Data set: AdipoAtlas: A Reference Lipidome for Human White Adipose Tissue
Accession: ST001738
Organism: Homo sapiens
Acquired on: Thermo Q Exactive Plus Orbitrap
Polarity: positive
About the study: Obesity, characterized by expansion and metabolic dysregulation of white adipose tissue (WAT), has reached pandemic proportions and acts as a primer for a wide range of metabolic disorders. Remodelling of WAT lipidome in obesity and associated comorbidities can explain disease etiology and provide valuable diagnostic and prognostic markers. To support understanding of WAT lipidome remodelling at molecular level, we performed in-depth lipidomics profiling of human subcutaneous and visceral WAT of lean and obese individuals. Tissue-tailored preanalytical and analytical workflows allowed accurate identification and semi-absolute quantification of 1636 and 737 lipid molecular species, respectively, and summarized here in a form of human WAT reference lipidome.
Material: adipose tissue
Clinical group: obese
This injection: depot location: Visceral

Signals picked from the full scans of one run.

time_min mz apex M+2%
4.47 405.213 9.3e5 -
4.47 423.737 3.4e5 -
4.48 398.363 9.3e5 -
4.48 370.735 7.4e5 -
4.48 313.321 3.8e5 -
4.48 312.326 2.8e5 -
4.49 381.726 3.2e5 -
4.50 177.981 2.5e6 -
4.50 176.988 3.5e5 -
4.51 238.216 2.8e5 -
4.52 214.095 3.6e5 -
4.53 676.443 5.0e5 -
4.53 201.005 2.5e5 -
4.54 325.321 2.3e6 -
4.54 540.374 1.4e6 -
4.54 712.471 3.4e5 -
4.54 550.836 3.1e5 -
4.54 545.329 2.8e5 -
4.55 204.196 1.6e6 -
4.56 374.698 1.1e6 -
4.57 182.032 9.7e5 -
4.57 153.113 5.7e5 -
4.57 377.233 5.6e5 -
4.57 323.040 2.9e5 -
4.58 675.439 1.6e6 -
4.58 203.995 1.2e6 -
4.58 356.990 2.9e5 -
4.58 699.930 2.2e5 -
4.58 736.527 2.1e5 -
4.59 367.274 4.1e5 -
4.59 698.957 2.2e5 -
4.60 550.335 5.1e5 -
4.60 199.006 3.3e5 -
4.60 192.124 2.5e5 -
4.62 703.507 2.7e5 -
4.64 233.165 2.9e5 -
4.65 428.373 1.4e6 -
4.65 207.185 7.1e5 -
4.65 344.316 2.8e5 -
4.65 285.290 1.3e6 -
